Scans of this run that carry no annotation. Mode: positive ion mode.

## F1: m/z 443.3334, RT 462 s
strong (>30%): 443.3328
medium (5-30%): 109.0993 184.0701 137.1346 264.2687 369.3766 179.1759 105.0697 252.1394 370.8108 333.1659 246.1098 196.1038 329.1504 349.3526 402.2552 408.2500 219.0245 129.1418 132.1033 371.2512 257.1461

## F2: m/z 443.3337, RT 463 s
strong (>30%): 443.3315
medium (5-30%): 265.2679 184.0687 149.0309 424.3477 328.6851 251.1437 254.1170 284.6845 184.0974 264.2604 113.1159 281.3036 334.3461 283.1905 96.0887 123.1232 164.9262 340.0187 162.9460 243.1466 327.2559

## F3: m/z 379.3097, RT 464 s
strong (>30%): 379.3084
medium (5-30%): 184.0696 337.2067 264.2641 319.1292 102.0696 250.2561 105.0370 110.1107 149.0309 135.1191 220.1645 164.9270 133.1093 363.0046 97.0733 179.1147 251.1879 109.0619 123.1144 134.0927 307.1375

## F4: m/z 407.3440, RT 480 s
strong (>30%): 184.0721 264.2677 265.2752
medium (5-30%): 185.0751 338.2071 145.1345 337.2213 405.2831 300.9265 189.1624 352.2422 405.2514 173.0820 306.2571 231.2048 223.1748 153.0917 400.6981 140.1401 266.2470 108.0431 125.0343

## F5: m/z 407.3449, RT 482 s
strong (>30%): 184.0724 264.2680
medium (5-30%): 265.2744 195.1177 140.1447 405.3971 145.1300 185.0762 266.1755 150.0300 133.0880 239.0261 207.1397 109.1056 346.2348 299.1804 405.2111 313.2191 343.1935 229.1086 267.2826 367.1907

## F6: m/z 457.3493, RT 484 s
strong (>30%): 457.3483 174.1499
medium (5-30%): 325.3045 192.1596 264.2652 169.0957 224.1378 321.2100 393.3563 112.1244 121.0629 127.0382 272.7080 454.3632 190.1395 363.2357 130.0833 170.0950 233.1978 358.1577 369.3727 383.3524

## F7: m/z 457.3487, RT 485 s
strong (>30%): 457.3481 174.1465
medium (5-30%): 129.0898 438.3397 188.0685 168.0807 331.2111 157.1494 192.1606 439.3371 162.9435 378.3148 325.3118 354.3379 200.0907 295.1922 160.0836 235.2422 338.2906 235.2026 264.2694 131.0759

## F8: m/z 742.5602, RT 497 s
strong (>30%): 184.0723
medium (5-30%): 605.5483 603.5326 742.5661 604.5380 185.0767 683.4987 600.5336 684.5336 606.5552 684.4951
weak (<5%): 559.4858 683.4706 339.2874 601.5114 318.2668 343.8049 121.0651 138.0550 264.2742 249.2571 467.3650

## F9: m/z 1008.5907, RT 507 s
strong (>30%): 372.2918 373.2931
medium (5-30%): 374.2902 370.3258 372.1997 375.2885 373.2302 375.2746 331.8790 494.5628 373.1381 227.1509 375.8618 376.3244 637.3027 327.2919 804.5396 203.1818 205.0876 268.3008 371.3260 375.1838

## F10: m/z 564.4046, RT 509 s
strong (>30%): 104.1078 184.0744
medium (5-30%): 250.1870 149.0253 392.3884 424.3943 519.3212 423.3824 286.3100 105.1206 322.1692 117.0955 321.2385 349.2336 265.2692 207.0996 432.3873 327.2307 264.2685 278.1417 284.2874 329.2326

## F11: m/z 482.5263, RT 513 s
strong (>30%): 482.5276
medium (5-30%): 254.2811 255.2780 394.3241 464.5177 287.2359 98.1022 256.2891 195.1722 198.2251 370.3436 226.2542 282.2812 115.0373 372.2819 247.2085 258.2722 184.0723 381.3774 129.1010 267.2725 367.4303

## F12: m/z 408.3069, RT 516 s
strong (>30%): 184.0721 264.2665
medium (5-30%): 124.9973 191.1826 264.1779 206.1565 123.0614 391.4076 126.0565 250.1115 150.0859 406.4443 192.1816 242.2825 348.3536 406.3105 378.3323 178.1157 279.2269 357.2365 221.1685 196.1984

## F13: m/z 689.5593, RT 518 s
strong (>30%): 184.0725
medium (5-30%): 552.5392 109.0993 284.2554 376.2935 463.2996 434.3158 520.5275 331.2237 373.2532 108.0822 116.0695 140.0693 495.3676 551.5110 550.5123 145.0224 333.1367 345.0777 271.2229 179.1519 184.2188

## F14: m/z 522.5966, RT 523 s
strong (>30%): 522.5945
medium (5-30%): 256.2576 520.5662 249.2196 151.1596 235.1296 130.0834 206.1196 162.9944 181.1077 506.4732 516.3590 269.1221 172.0895 242.2827 180.1406 196.2014 389.3467 327.2274 167.0804 217.1428 357.2781

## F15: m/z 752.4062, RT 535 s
strong (>30%): 184.0725 709.3730
medium (5-30%): 711.3776 185.0750 712.3801 710.3813 361.2704 146.9819 697.4818 573.4822 337.2784 610.5117 749.6140
weak (<5%): 695.5170 164.0060 611.5372 204.0811 168.0650 362.2797 694.5114 648.6415 312.3261

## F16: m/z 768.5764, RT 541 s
strong (>30%): 184.0727
medium (5-30%): 627.5362 624.5075 628.5356 342.3062 766.5718 768.5827 630.5551 146.9808 341.3012
weak (<5%): 164.0052 186.0784 631.5629 508.5471 204.0885 185.0742 709.5118 494.5561 585.5154 712.5241 766.5293 629.5595

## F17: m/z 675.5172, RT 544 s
strong (>30%): 675.5156
medium (5-30%): 184.0762 321.2407 311.2693 673.4982 293.1828 350.2708 322.2502 182.0907 226.2558 262.1527 656.4280 299.2764 389.2993 418.3248 391.2826 409.2546 188.1001 243.1528 387.1880 135.1190 138.0556

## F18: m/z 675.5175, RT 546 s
strong (>30%): 675.5182
medium (5-30%): 286.3180 184.0710 167.0341 377.2686 149.0226 165.1025 191.1497 189.0748 366.1286 255.0782 151.0959 166.0951 671.3541 673.5862 123.0813 144.0784 613.5145 633.6386 179.1014 411.3164 281.2070

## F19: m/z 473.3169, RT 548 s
strong (>30%): 361.1890
medium (5-30%): 417.2529 305.1300 306.1418 103.0559 362.1996 249.0633 286.3169 188.0700 137.1345 229.0947 124.0845 302.1549 413.2755 296.2918 327.3102 132.1066 184.0677 473.3147 161.1064 227.2556 360.8337

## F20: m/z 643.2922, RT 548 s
strong (>30%): 643.2921
medium (5-30%): 235.0622 265.2419 185.0507
weak (<5%): 113.0588 125.0029 181.0888 184.0735 331.1693 258.2807 282.1142 133.0872 273.1348 335.1970 510.1926 165.0615 243.2084 361.3096 173.0869 175.1171 249.1570 287.3033

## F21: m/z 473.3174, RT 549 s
strong (>30%): 361.1935 305.1294 362.1982
medium (5-30%): 249.0721 244.2687 184.0739 417.2550 245.2661 227.2586 254.2449 306.1287 428.3578 294.1808 457.4473 173.0346 221.1507 264.2618 425.3309 312.2696 295.2934 306.1696 327.3132

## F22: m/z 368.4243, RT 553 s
strong (>30%): 368.4244
medium (5-30%): 324.3244 366.3116 107.0863 184.0709 280.3010 352.3556 147.1199 185.0779 93.0730 189.0529 133.1002 139.0713 334.3499 95.0859 353.3771 148.0739 214.0836 260.2123 284.2857 178.0601 239.1367

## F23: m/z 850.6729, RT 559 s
strong (>30%): 184.0724
medium (5-30%): 494.5621 807.9956 850.6819 185.0736 421.3440 510.5591 661.6053 760.5844 782.6429 321.1992 495.5471 510.4307 519.4619 347.3080 232.0970 286.3135 787.5000 847.7015 338.3528 276.1493 666.6180

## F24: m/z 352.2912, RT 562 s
strong (>30%): 184.0733 264.2660
medium (5-30%): 265.2690 314.1896 185.0732 124.9989 111.1184 135.1121
weak (<5%): 312.3271 113.0757 332.1830 350.1730 104.9779 304.2595 235.1842 130.1217 157.0970 100.0751 178.1634 310.3264 180.1724 97.9448

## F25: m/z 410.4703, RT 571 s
strong (>30%): 410.4711
medium (5-30%): 214.2506 184.0701 408.3573 264.2644 132.1014 271.9601 111.1185 125.0675 153.1186 107.0514 355.2105 142.1189 149.0795 149.1304 305.2766
weak (<5%): 189.0146 395.3871 251.2856 158.1516 113.0547 231.1744

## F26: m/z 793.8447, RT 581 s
strong (>30%): 184.0729 508.5430
medium (5-30%): 509.5469 185.0746 510.5493 186.0738 725.5580 735.5571 747.4885 162.9543 609.5405 124.9985 791.5125 508.4089 653.5514 733.4868 655.5623 131.1760 734.5668 737.5013 184.1135
weak (<5%): 735.5169

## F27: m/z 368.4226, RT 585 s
strong (>30%): 368.4227
medium (5-30%): 301.2088 111.1184 140.0175 324.3199 114.0035 116.1080 119.0850 235.2422 202.1346 215.0677 98.1003 158.0927 335.2117 142.0525 284.2989 102.0555 366.0561 99.0852 149.0235 248.1064 327.2342

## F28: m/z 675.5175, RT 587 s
strong (>30%): 675.5222 536.5107
medium (5-30%): 286.3068 184.0740 167.0370 538.5117 537.5089 268.2776 166.0951 294.2863 214.2200 239.2408 132.1019 186.0796 126.0496 292.3022 336.2823 165.1122 258.2722 295.1703 446.3960 227.1925

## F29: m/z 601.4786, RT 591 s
strong (>30%): 601.4810 321.2414 322.2390
medium (5-30%): 286.3101 599.2881 599.6302 121.1000 177.0877 387.1956 599.5883 148.0060 323.2402 515.3649 574.5684 287.0337 311.3007 425.9378 241.1974 325.2197 133.0863 120.0827 166.1615

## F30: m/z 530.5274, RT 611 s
strong (>30%): 530.5245 528.5495
medium (5-30%): 398.3589 527.5300 399.3709 486.4396 166.0822 485.4413 352.3585 520.3551 269.2477 487.4101 182.0639 473.3974 364.3656 483.3622 166.1001 207.1339 398.4246 387.7359 483.4058 285.2726

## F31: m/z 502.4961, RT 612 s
strong (>30%): 500.5171
medium (5-30%): 499.3898 133.0657 295.1604 206.1965 235.1264 147.1150 500.4741 238.1661 242.2887 251.1563 155.1076 335.2118 180.0711 409.2466 457.3570 484.4992 119.0893 321.1993 225.1777 296.1072 485.3134

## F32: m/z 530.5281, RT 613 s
strong (>30%): 530.5281 528.5461
medium (5-30%): 352.3578 241.2100 124.0884 269.2471 242.2547 303.2652 528.4484 139.0150 403.0888 164.0874 123.0791 495.8500 249.2163 174.0849 527.5294 104.9983 132.9855 271.2790
weak (<5%): 97.0811 244.1333

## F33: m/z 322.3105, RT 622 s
strong (>30%): 322.3086
medium (5-30%): 110.0617 98.0706 268.1537 305.1422 111.0805 135.0033 107.0470 127.0783 192.9980 178.0809 264.1291 266.0971 214.1123 202.0326 282.1407 165.0919 171.0684 240.1548 152.1041
weak (<5%): 211.0515 320.1629

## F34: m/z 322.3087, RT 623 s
strong (>30%): 322.3079
medium (5-30%): 95.0857 111.0134 252.1334 253.1445 308.1376 125.1295 307.1369 209.0922 123.1207 124.0843 181.0885 223.1711 118.0069 133.0953 97.0516 225.0937 279.1432 152.1089 247.0831 320.1591 201.1068

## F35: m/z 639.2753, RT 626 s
strong (>30%): 279.1138 508.5447 223.0487 335.1736 509.5490 215.1393 271.2037
medium (5-30%): 264.2682 286.3074 132.1006 280.1134 193.0423 240.2690 237.2250 510.5456 336.1759 338.9919 197.1282 282.3011 275.0007 246.2373 509.0525

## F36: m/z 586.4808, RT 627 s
strong (>30%): 586.4790
medium (5-30%): 455.5016 584.6138 525.2907 530.4198 583.5924 311.2549 289.2911 287.3176 124.0910 111.0554 141.0897 527.4161 132.1019 362.3075 109.0770 203.1276 137.0738 550.5182 108.0820 149.1461 176.9950

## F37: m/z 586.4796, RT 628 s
strong (>30%): 586.4803 286.3072
medium (5-30%): 584.4522 179.1357 529.4084 307.2242 583.6016 584.6140 509.4067 582.6013 528.3615 237.2738 268.3198 105.0654 110.0688 327.0720 544.9259 166.0947 529.4679 153.1208 209.1584 311.2268

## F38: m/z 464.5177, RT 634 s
strong (>30%): 464.5163 242.2818
medium (5-30%): 462.4285 417.3289 105.0736 254.2847 251.0742 253.2555 268.2678 235.0957 267.9163 149.0890 171.1374 195.1193 286.3051 320.3018 461.4691 119.0805 183.1194 435.4696 194.1209 394.4107

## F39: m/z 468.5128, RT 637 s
strong (>30%): 468.5138 244.2615
medium (5-30%): 466.5349 240.2681 254.2804 450.5050 245.2648 226.2535 466.4857 287.1725 241.2719 282.3149 422.4817 160.0431 184.0728 320.3023 424.4944 386.1125 286.3233 280.1640 404.3143 211.2017

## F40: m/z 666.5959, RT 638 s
strong (>30%): 666.5991 629.3776
medium (5-30%): 530.4288 495.2510 663.5028 664.6083 646.6396 141.1323 139.0828 381.3464 663.6214 252.2727 334.3277 481.5237 264.2633 500.5042 184.1701 609.5761 258.2735 369.3419 227.1896 278.2377

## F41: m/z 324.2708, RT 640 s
strong (>30%): 324.2699
medium (5-30%): 169.0620 139.0711 184.0811 269.1314 99.0120 200.1525 201.1719 121.0321 258.1925 119.0849 119.0577 241.0955 255.1668 121.0671 186.2207 267.0905 161.1265 222.0887 199.0992 116.1101 141.1110

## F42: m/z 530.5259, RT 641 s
strong (>30%): 528.5483
medium (5-30%): 530.5274 165.0947 286.3135 275.1559 345.2180 163.1516 254.2881 132.0724 278.2113 270.3144 120.9863 269.2491 258.2821 312.3013 124.0868 419.0489
weak (<5%): 135.0035 299.2936 528.4628 110.0752 394.2256

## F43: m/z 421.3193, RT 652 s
strong (>30%): 421.3206
medium (5-30%): 242.2482 211.0866 123.0812 207.0879 162.1374 217.1923 230.1928 167.1264 193.0837 296.3293 149.0186 319.2212 228.2275 336.3371 419.2072 153.0545 293.1826 255.2176 393.4284 133.0863 335.1111

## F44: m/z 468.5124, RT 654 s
strong (>30%): 468.5108 466.5324
medium (5-30%): 254.2439 240.2657 244.2627 287.1750 450.5031 254.2847 420.4653 255.2935 242.2806 98.1040 241.2186 158.0349 237.2093 295.1562 95.0895 145.0604 357.3484 226.2523 265.2673 349.1510

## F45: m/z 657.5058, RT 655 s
strong (>30%): 657.5079
medium (5-30%): 264.2678 157.1665 121.1042 270.9834 539.2418 265.2690 129.0941 252.2597 123.1207 345.2506 540.5444 247.1707 531.4868 111.1182 264.1774 166.1004 213.1069 259.1609 288.2708 383.1998 623.4699

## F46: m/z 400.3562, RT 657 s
strong (>30%): 400.3573
medium (5-30%): 172.1335 132.0517 173.1330 184.0717 95.0858 148.0858 334.2730 129.1303 387.3324 164.1254 385.3552 202.1203 338.3013 227.2045 398.2925 113.1221 329.2112 357.1497 247.2459 284.2484 347.3189

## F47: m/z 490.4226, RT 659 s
strong (>30%): 490.4195 254.2466
medium (5-30%): 255.2503 445.3530 488.4501 488.5106 161.0128 111.1161 277.2500 240.2692 226.2435 488.3116 197.0845 432.3989 298.3103 307.2241 107.0491 222.1092 320.9921 346.3042 273.2593 278.2440

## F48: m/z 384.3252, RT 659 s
strong (>30%): 384.3234
medium (5-30%): 131.0757 382.4362 133.1041 296.3287 120.0477 148.1171 130.1261 382.4092 203.1417 283.2804 341.1958 121.1020 146.0942 197.1124 297.3343 326.3389 256.2824 324.3205 173.0919 325.3341 123.0766

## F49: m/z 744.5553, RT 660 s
strong (>30%): 184.0726 603.5295 605.5475 604.5370 606.5494
medium (5-30%): 601.5164 602.5259 308.2930 607.5388 265.2639 649.5031 164.0111 683.4859 164.0412 564.5536 742.6980 546.5145 741.6644 266.2494 701.4329 505.2066 99.0791

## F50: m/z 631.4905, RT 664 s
strong (>30%): 631.4896
medium (5-30%): 264.2650 629.5738 542.4921 629.4824 629.1017 494.4380 517.5871 253.2774 377.2584 525.5047 571.4873 228.0951 258.1155 521.4385 360.2493 109.1032 222.2248 266.2786 335.2184 359.2074 523.2922

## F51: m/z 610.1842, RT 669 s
strong (>30%): 355.0685 356.0707 285.0096
medium (5-30%): 357.0692 221.0838 239.0948 299.0605 266.9942 149.0446 281.0477 147.0632 607.5177 373.0722 286.3048 400.9845 415.0305 300.0644 148.0689 207.0250 282.3130 286.0052 302.0511

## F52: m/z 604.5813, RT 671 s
strong (>30%): 604.5836
medium (5-30%): 601.5811 284.2929 546.4521 286.3188 483.5326 284.2654 276.2220 317.2213 338.3455 195.0956 347.2747 485.4710 602.3485 256.2701 176.0628 189.1676 217.0547 157.0970 574.5877 282.3183 456.3850

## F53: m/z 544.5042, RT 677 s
strong (>30%): 544.5104 283.2595 265.2704
medium (5-30%): 542.5564 542.5190 284.2720 267.2816 287.3192 542.4697 255.2291 266.2753 321.2563 541.5987 124.0868 149.1061 264.2621 484.5517 523.6025 282.2734 297.1343 112.1034 192.1127

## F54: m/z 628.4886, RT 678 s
strong (>30%): 560.5004 561.5023
medium (5-30%): 562.5029 144.0782 487.3778 626.6544 523.5974 611.5259 511.5625 226.2496 371.3081 213.1448 521.5773 626.5583 273.1478 454.3951 625.6606 589.5171 585.5245 593.5010 374.2328 151.1153

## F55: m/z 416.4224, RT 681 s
strong (>30%): 416.4232
medium (5-30%): 164.0058 120.0500 398.3409 47.0172 328.2201 143.0659 118.0848 251.1908 220.9821 414.3797 346.3416 204.0837 137.0972 333.2744 235.0073 387.2503 296.8737 317.2459 329.2798 124.0823 414.2846

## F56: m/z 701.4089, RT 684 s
strong (>30%): 184.0711 701.4106
medium (5-30%): 685.4338 339.2966 166.0922 195.1721 699.5030 168.1301 521.2256 686.4413 181.0967 537.4803 161.0230 337.2764 441.2866 699.6665 162.0488
weak (<5%): 369.3494 611.5603 305.3004 537.6140 699.5984

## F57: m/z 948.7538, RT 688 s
strong (>30%): 663.4521 664.4597
medium (5-30%): 607.3904 608.3996 283.1144 287.0408 288.2883 286.2229 285.1895 286.2700 291.1374 216.9267 289.0009 667.9948 111.9309 617.5143 366.1514 666.4402 282.2748 286.3111 286.9532 686.4319

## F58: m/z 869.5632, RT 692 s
strong (>30%): 207.1230 208.1082 209.1054
medium (5-30%): 210.1051 685.4371 148.0875 165.1139 204.1199 686.4522 213.1275 601.6166 210.1920 190.1010 205.1181 210.1542 208.1621 211.0892 211.1268 203.0312 205.1388 207.9987 380.9155

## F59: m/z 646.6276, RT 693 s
strong (>30%): 646.6254 264.2674 124.0852
medium (5-30%): 587.5002 282.2822 644.6056 536.5708 262.2489 124.0445 139.0866 351.3054 585.4983 449.4462 149.0282 253.1352 265.2730 537.5869 166.0640 328.2091 284.2912 368.3849 348.9879

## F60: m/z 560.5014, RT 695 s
strong (>30%): 560.4988
medium (5-30%): 558.5590 558.3638
weak (<5%): 557.4884 286.3021 306.2766 195.1055 349.2296 249.2224 281.2986 323.3046 270.3134 255.1637 124.0867 151.0689 181.0780 268.2907 250.2497 282.2812 287.1584 345.1662 195.1277

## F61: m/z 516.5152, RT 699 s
strong (>30%): 514.5351 513.5710
medium (5-30%): 124.0865 282.2778 264.2709 282.3087 435.7596 242.1438 243.2029 245.0386 474.4667 284.3230 293.0609 162.0898 206.1884 281.0909 283.3116 513.5223 138.1026 149.1016 290.2397 285.3310

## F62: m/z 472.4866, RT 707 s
strong (>30%): 472.4894
medium (5-30%): 469.5424 298.3076 470.5422 340.3171 470.3793 357.2442 397.3185
weak (<5%): 353.4033 470.4880 124.0863 291.9962 120.0785 305.1273 103.1227 173.1132 325.3241 348.1795 118.0875 458.5284 470.4769 98.0689

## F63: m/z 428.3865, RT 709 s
strong (>30%): 428.3903
medium (5-30%): 317.1116 161.1417 109.0806 151.1496 124.0890 163.1008 221.1892 321.1352 183.1196 135.0844 267.2369 197.0653 211.1269 352.2417 187.1443 298.1186 324.3610 158.9588 389.3307 120.0392 316.1212

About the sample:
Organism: Homo sapiens
MS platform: maXis
Study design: Sputum from cystic fibrosis patients was cultured at different pH values (5 to 8.5) to see how pH changes the sputum metabolome. Each patient sample is compared across the pH series, with uncultured sputum and a control series (Con) also included.
Treatment: culture in medium at set pH
Dose: pH 8
Material: cystic fibrosis sputum
Clinical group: cystic fibrosis
Title: WinCF pH Experiment Dec 2015
